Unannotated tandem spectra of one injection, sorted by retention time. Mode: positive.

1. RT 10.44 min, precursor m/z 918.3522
610.869:70 611.878:119 612.883:447 613.888:916 614.896:372 615.510:66 615.893:67 915.329:136 918.345:999

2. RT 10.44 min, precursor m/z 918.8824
612.885:101 613.889:999 614.894:599 615.899:44

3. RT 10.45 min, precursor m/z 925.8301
287.236:24 577.516:39 578.519:58 602.519:41 603.533:136 604.535:261 612.882:59 613.890:875 614.894:999 615.895:52 624.504:40 625.518:65 626.520:144 627.531:31 628.536:58 651.532:25 652.534:62 908.774:170 918.344:72 919.353:339

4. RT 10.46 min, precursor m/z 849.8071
537.486:145 549.487:433 550.490:774 551.502:208 552.506:364 563.503:148 575.503:439 576.505:999 577.517:248 578.521:315 603.533:102 604.537:271 810.753:24 832.742:46 836.766:305 847.040:32

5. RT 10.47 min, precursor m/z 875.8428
263.237:50 264.241:23 265.253:28 313.274:29 339.290:24 549.486:28 550.490:43 551.502:24 552.506:41 574.490:28 575.500:679 576.503:999 577.515:579 578.518:759 601.516:607 602.519:884 603.534:111 604.534:225 840.748:55 849.770:57 858.759:345 872.983:64

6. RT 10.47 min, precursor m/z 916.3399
575.501:24 576.504:40 577.515:23 578.519:37 601.517:24 602.519:41 610.872:75 611.876:699 612.883:641 613.890:304 614.894:33 913.397:19 916.334:999

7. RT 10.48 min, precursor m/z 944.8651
88.114:223 610.870:32 611.877:344 612.883:319 613.888:130 614.891:14 916.334:185 944.858:999

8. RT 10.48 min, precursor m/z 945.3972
88.113:999 89.117:74 611.878:276 612.881:255 613.891:88 916.334:303

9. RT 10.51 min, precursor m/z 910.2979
265.252:29 339.288:29 575.499:43 577.516:120 599.499:179 601.516:999 603.531:708 605.547:64 605.839:44 606.843:61 607.852:59 608.856:52 609.865:44 610.871:34 611.876:22 627.531:153 865.761:26 883.769:82 900.793:65 910.298:340

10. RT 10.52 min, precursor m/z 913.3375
264.268:28 591.533:37 592.534:34 599.500:23 601.516:110 603.532:72 605.842:49 606.843:68 607.853:115 608.858:866 609.865:999 610.871:804 611.877:522 612.883:320 613.889:135 614.621:22 614.897:21 894.858:68 895.863:126 896.768:25 910.299:366 910.775:58

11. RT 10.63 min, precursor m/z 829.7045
239.236:20 523.468:78 551.500:999 579.533:66 695.569:349 824.765:655 829.703:226

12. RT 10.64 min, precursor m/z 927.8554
203.178:61 269.225:52 287.236:109 339.289:54 341.303:55 577.516:999 578.520:133 579.529:50 592.533:81 603.532:754 604.534:270 605.548:427 606.552:808 625.517:144 626.519:289 627.530:222 628.535:437 630.551:66 654.550:131 891.811:440 910.789:430 920.857:932

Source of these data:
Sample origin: Homo sapiens
Study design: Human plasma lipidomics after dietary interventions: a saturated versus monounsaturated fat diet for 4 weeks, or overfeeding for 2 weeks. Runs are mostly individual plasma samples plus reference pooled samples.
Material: plasma
Data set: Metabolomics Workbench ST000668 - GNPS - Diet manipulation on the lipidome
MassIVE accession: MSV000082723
